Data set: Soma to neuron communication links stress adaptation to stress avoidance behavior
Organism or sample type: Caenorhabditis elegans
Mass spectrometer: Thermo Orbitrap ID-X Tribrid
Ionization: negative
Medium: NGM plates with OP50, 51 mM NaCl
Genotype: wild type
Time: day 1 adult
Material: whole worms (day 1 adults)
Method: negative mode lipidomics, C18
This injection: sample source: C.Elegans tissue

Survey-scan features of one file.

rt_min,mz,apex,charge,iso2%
14.16,897.6397,5.1e4,-,-
14.18,704.5227,2.9e5,1,-
14.18,808.5847,1.8e5,1,-
14.18,764.5591,1.1e5,-,-
14.18,715.5275,1.1e5,-,-
14.18,792.5531,8.5e4,-,-
14.18,806.5306,5.2e4,-,-
14.21,848.5407,1.3e5,-,-
14.21,683.5823,1.3e5,-,-
14.26,832.5468,1.9e5,1,-
14.26,597.4914,1.3e5,-,-
14.26,323.1498,5.2e4,-,-
14.28,782.5566,4.7e5,1,13
14.28,726.5394,2.6e5,1,-
14.28,915.6399,2.0e5,1,-
14.28,828.5749,1.1e5,1,-
14.28,804.5537,9.2e4,-,-
14.31,816.6192,2.8e5,1,-
14.31,697.5613,1.5e5,-,-
14.31,836.6122,8.9e4,-,-
14.31,621.4725,6.5e4,-,-
14.31,447.1867,6.0e4,-,-
14.31,432.9529,5.7e4,-,-
14.31,415.1602,5.2e4,-,-
14.31,478.2372,4.8e4,-,-
14.31,537.3459,4.7e4,-,-
14.31,416.2001,4.7e4,-,-
14.31,257.0664,4.6e4,-,-
14.33,800.5796,4.4e5,1,-
14.33,688.5721,1.4e5,-,-
14.33,798.5256,1.4e5,-,-
14.33,806.5903,9.8e4,1,-
14.33,473.2743,9.7e4,-,-
14.33,789.5632,6.9e4,-,-
14.33,671.5823,6.5e4,-,-
14.33,389.1448,6.1e4,-,-
14.33,258.1061,6.0e4,-,-
14.33,376.1689,5.2e4,-,-
14.33,357.1186,4.9e4,-,-
14.36,685.5622,3.8e5,1,-
14.36,675.5329,3.5e5,1,31
14.36,761.5929,2.3e5,-,-
14.36,682.5622,1.2e5,-,-
14.36,850.5564,7.2e4,-,-
14.36,387.2747,5.6e4,-,-
14.36,483.3685,5.0e4,-,-
14.39,661.5044,2.8e5,1,-
14.39,774.5642,2.3e5,1,-
14.39,699.6083,1.4e5,-,-
14.39,699.6290,1.1e5,-,-
14.39,334.1587,6.8e4,-,-
14.41,894.6213,4.5e5,1,-
14.41,914.6087,7.0e4,-,-
14.41,365.2669,6.2e4,-,-
14.41,714.5426,6.0e4,-,-
14.41,358.1948,5.8e4,-,-
14.44,764.5588,3.5e5,1,-
14.44,896.6369,3.1e5,1,-
14.44,702.4947,2.4e5,1,-
14.44,685.5041,1.6e5,-,-
14.44,854.6265,1.2e5,1,-
14.44,682.5044,9.5e4,-,-
14.44,493.4621,9.3e4,-,-
14.44,515.3222,5.9e4,-,-
14.46,686.5116,2.4e5,1,-
14.46,642.5674,2.1e5,1,-
14.46,313.0782,1.2e5,-,-
14.46,806.5314,1.2e5,-,-
14.46,761.5348,1.2e5,-,-
14.46,701.5602,9.1e4,-,-
14.46,675.4753,8.8e4,-,-
14.46,459.2958,4.9e4,-,-
14.49,770.5690,2.7e5,1,-
14.49,940.6240,9.5e4,-,-
14.49,432.2316,6.7e4,-,-
14.49,794.5309,6.6e4,-,-
14.49,425.2903,5.5e4,-,-
14.49,349.1863,5.5e4,-,-
14.51,738.5433,3.7e5,1,-
14.51,798.5643,1.7e5,-,-
14.51,908.6368,8.6e4,-,-
14.51,529.3015,5.6e4,-,-
14.51,267.1600,5.2e4,-,-
14.54,824.5412,3.9e5,1,-
14.54,754.5378,3.5e5,1,-
14.54,1486.0843,3.4e5,1,51
14.54,727.5473,3.1e5,1,-
14.54,531.2442,6.7e4,-,-
14.54,325.3110,6.2e4,-,-
14.54,563.3071,5.5e4,-,-
14.54,559.2754,4.8e4,-,-
14.56,762.5427,3.0e5,1,-
14.56,311.1862,1.5e5,-,-
14.56,1449.0726,1.3e5,-,-
14.56,812.5787,1.1e5,-,-
14.56,471.2958,6.0e4,-,-
14.56,257.2120,5.5e4,-,-
14.56,393.2124,5.3e4,-,-
14.56,371.1343,4.6e4,-,-
14.59,1474.0848,3.4e5,1,50
14.59,848.6449,2.3e5,1,-
14.59,461.2023,1.1e5,-,-
14.59,623.4887,1.0e5,-,-
14.59,649.5042,7.4e4,-,-
14.59,573.3277,6.8e4,-,-
14.59,434.2108,6.6e4,-,-
14.59,395.3162,5.6e4,-,-
14.59,479.2493,5.2e4,-,-
14.59,485.3115,5.1e4,-,-
14.59,577.2860,5.1e4,-,-
14.59,345.1186,4.9e4,-,-
14.59,404.2002,4.6e4,-,-
14.61,1462.0851,4.5e5,1,46
14.61,761.5693,1.9e5,1,-
14.61,842.6268,1.5e5,-,-
14.61,413.1813,1.2e5,-,-
14.61,760.5492,1.0e5,-,-
14.61,325.1291,7.5e4,-,-
14.61,429.2852,7.5e4,-,-
14.61,591.3019,6.6e4,-,-
14.61,513.2702,6.1e4,-,-
14.61,591.3383,6.0e4,-,-
14.61,280.2361,5.8e4,-,-
14.61,457.3167,5.5e4,-,-
14.61,397.2955,5.3e4,-,-
14.61,432.9530,5.3e4,-,-
14.61,545.3325,4.9e4,-,-
14.64,812.5413,4.6e5,1,-
14.64,267.1236,1.1e5,-,-
14.64,575.3069,8.3e4,-,-
14.64,395.1917,5.7e4,-,-
14.66,830.6264,1.3e5,-,-
14.66,772.5848,1.2e5,-,-
14.66,816.5747,8.7e4,-,-
14.66,340.2933,5.5e4,-,-
14.66,471.3323,5.3e4,-,-
14.66,405.2488,5.1e4,-,-
14.66,409.3319,4.8e4,-,-
14.66,258.1061,4.7e4,-,-
14.69,1482.0897,9.1e4,-,-
14.69,323.1498,5.6e4,-,-
14.69,427.3424,5.2e4,-,-
14.72,784.5850,2.3e5,-,-
14.72,519.3170,5.8e4,-,-
14.72,270.2517,4.8e4,-,-
14.72,416.0215,4.7e4,-,-
14.74,731.5698,2.3e5,1,-
14.74,637.5043,2.2e5,1,-
14.77,844.6056,2.5e5,1,-
14.77,858.5670,1.3e5,-,-
14.77,858.6652,9.2e4,-,-
14.77,862.5993,5.8e4,-,-
14.77,369.2278,5.6e4,-,-
14.77,476.2578,4.7e4,-,-
14.79,940.6241,3.8e5,1,18
14.79,743.5238,6.6e4,-,-
14.79,404.2366,5.0e4,-,-
14.82,642.5676,1.7e5,-,-
14.82,667.5511,1.0e5,-,-
14.82,834.5776,4.9e4,1,-
14.84,740.5594,3.6e5,1,-
14.84,688.5266,3.5e5,1,-
14.84,861.5959,8.3e4,-,-
14.84,314.0097,8.3e4,-,-
14.84,365.2670,7.7e4,-,-
14.84,896.6372,6.9e4,-,-
14.84,415.1604,5.6e4,-,-
14.87,572.4317,2.9e5,1,-
14.87,285.2708,8.8e4,-,-
14.87,331.2124,5.0e4,-,-
14.87,367.1757,5.0e4,-,-
14.89,704.5228,4.3e5,1,-
14.89,682.5985,3.2e5,1,-
14.89,640.5517,2.0e5,1,-
14.89,796.5465,1.2e5,-,-
14.89,828.6116,1.1e5,-,-
14.92,953.6794,9.1e4,-,-
14.92,474.2859,5.8e4,-,-
14.94,758.5598,3.9e5,1,-
14.94,674.5123,3.5e5,-,-
14.94,812.5412,3.2e5,1,-
14.94,812.5789,1.9e5,1,-
14.94,1462.0848,1.2e5,1,-
14.94,677.5285,9.4e4,-,-
14.94,643.5262,5.5e4,-,-
14.94,290.1324,4.8e4,-,-
14.97,848.6470,2.2e5,1,-
14.97,598.5159,1.3e5,-,-
14.97,580.5303,9.7e4,-,-
14.97,874.5558,9.7e4,-,-
14.97,531.2442,6.2e4,-,-
14.97,330.1637,5.9e4,-,-
14.97,261.1705,5.5e4,-,-
14.97,267.1600,5.2e4,-,-
14.99,820.6057,3.2e5,1,-
14.99,847.6527,2.3e5,-,-
14.99,808.5464,1.6e5,-,-
14.99,1459.0934,1.1e5,-,-
14.99,649.5034,9.4e4,-,-
14.99,311.1134,5.6e4,-,-
